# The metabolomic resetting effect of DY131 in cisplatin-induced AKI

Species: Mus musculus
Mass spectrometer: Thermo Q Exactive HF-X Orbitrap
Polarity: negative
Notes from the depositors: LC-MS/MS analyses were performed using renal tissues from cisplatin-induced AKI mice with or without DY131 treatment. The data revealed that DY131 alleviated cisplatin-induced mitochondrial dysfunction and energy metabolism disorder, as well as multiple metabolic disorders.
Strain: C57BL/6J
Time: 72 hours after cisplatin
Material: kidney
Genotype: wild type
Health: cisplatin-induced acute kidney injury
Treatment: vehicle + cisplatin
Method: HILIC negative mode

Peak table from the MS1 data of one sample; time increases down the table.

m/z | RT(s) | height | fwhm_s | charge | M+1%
248.973 | 661 | 6.0e4 | 43 | - | -
114.055 | 661 | 3.5e4 | 10 | - | -
99.005 | 662 | 1.0e5 | 37 | - | -
125.034 | 662 | 2.8e4 | 81 | - | -
180.065 | 663 | 2.9e4 | 14 | - | -
170.081 | 663 | 2.4e4 | 5 | - | -
182.988 | 664 | 3.1e4 | 12 | - | -
357.937 | 664 | 2.6e4 | 21 | - | -
181.008 | 664 | 2.1e4 | 12 | - | -
124.006 | 665 | 1.5e5 | 40 | - | -
164.034 | 665 | 2.7e4 | 19 | - | -
308.187 | 665 | 2.4e4 | 10 | - | -
100.003 | 665 | 2.1e4 | 8 | - | -
239.999 | 665 | 1.9e4 | 13 | - | -
162.055 | 666 | 3.4e4 | 76 | - | -
185.081 | 666 | 3.2e4 | 23 | - | -
233.154 | 666 | 2.7e4 | 69 | - | -
128.900 | 667 | 2.1e4 | 11 | - | -
118.040 | 668 | 3.7e4 | 31 | - | -
258.920 | 669 | 2.6e4 | 29 | - | -
182.081 | 669 | 2.3e4 | 10 | - | -
244.961 | 670 | 2.3e4 | 31 | - | -
129.055 | 671 | 8.3e4 | 29 | - | -
227.004 | 671 | 3.0e4 | 30 | - | -
159.008 | 672 | 4.2e4 | 16 | - | -
310.174 | 672 | 3.3e4 | 6 | - | -
160.060 | 672 | 2.3e4 | 6 | - | -
170.081 | 672 | 2.0e4 | 15 | - | -
86.024 | 673 | 3.5e4 | 23 | - | -
219.175 | 673 | 3.1e4 | 31 | - | -
132.867 | 673 | 2.4e4 | 20 | - | -
253.217 | 673 | 2.3e4 | 14 | - | -
201.024 | 674 | 2.2e4 | 11 | - | -
180.041 | 675 | 3.4e4 | 27 | - | -
77.968 | 675 | 3.3e4 | 46 | - | -
308.186 | 675 | 3.2e4 | 25 | - | -
257.960 | 675 | 2.3e4 | 9 | - | -
185.154 | 676 | 4.3e4 | 8 | - | -
168.066 | 676 | 2.9e4 | 8 | - | -
194.081 | 676 | 2.1e4 | 32 | - | -
166.983 | 677 | 1.3e5 | 34 | - | -
120.015 | 677 | 1.3e5 | 53 | - | -
336.898 | 677 | 2.4e4 | 10 | - | -
164.034 | 677 | 2.4e4 | 17 | - | -
223.028 | 678 | 2.3e4 | 7 | - | -
204.970 | 680 | 2.7e4 | 37 | - | -
185.081 | 681 | 3.3e4 | 17 | - | -
267.073 | 682 | 4.4e4 | 33 | - | -
86.024 | 684 | 5.1e4 | 13 | - | -
227.201 | 684 | 2.9e4 | 26 | - | -
182.987 | 684 | 2.5e4 | 7 | - | -
134.972 | 684 | 8.1e4 | 42 | - | -
92.024 | 684 | 3.2e4 | 60 | - | -
168.066 | 684 | 2.8e4 | 10 | - | -
235.181 | 684 | 2.4e4 | 50 | - | -
338.964 | 685 | 2.5e4 | 14 | - | -
128.900 | 685 | 2.4e4 | 9 | - | -
169.061 | 685 | 2.3e4 | 8 | - | -
182.081 | 685 | 1.8e4 | 5 | - | -
149.023 | 685 | 1.6e4 | 7 | - | -
328.184 | 686 | 3.7e4 | 36 | - | -
159.065 | 687 | 4.5e4 | 6 | - | -
180.066 | 687 | 2.3e4 | 10 | - | -
156.997 | 688 | 1.3e5 | 24 | - | -
138.940 | 688 | 5.0e4 | 55 | - | -
142.929 | 689 | 2.5e4 | 6 | - | -
201.019 | 690 | 3.7e4 | 21 | - | -
156.990 | 694 | 1.4e5 | 6 | - | -
239.999 | 695 | 2.5e4 | 18 | - | -
182.081 | 695 | 2.0e4 | 8 | - | -
194.081 | 695 | 2.0e4 | 14 | - | -
180.041 | 698 | 3.5e4 | 10 | - | -
129.055 | 699 | 9.4e4 | 9 | - | -
116.070 | 699 | 8.3e4 | 10 | - | -
227.014 | 700 | 2.3e4 | 14 | - | -
192.066 | 701 | 1.9e4 | 19 | - | -
86.024 | 702 | 4.8e4 | 18 | - | -
258.957 | 704 | 2.5e4 | 8 | - | -
169.061 | 706 | 2.4e4 | 10 | - | -
126.903 | 706 | 1.8e4 | 13 | - | -
340.202 | 707 | 3.2e4 | 8 | - | -
182.987 | 707 | 2.6e4 | 11 | - | -
168.065 | 708 | 2.1e4 | 6 | - | -
198.113 | 709 | 2.4e4 | 7 | - | -
212.092 | 709 | 2.1e4 | 14 | - | -
374.893 | 709 | 1.6e4 | 10 | - | -
133.001 | 711 | 3.0e4 | 5 | - | -
185.081 | 712 | 2.7e4 | 12 | - | -
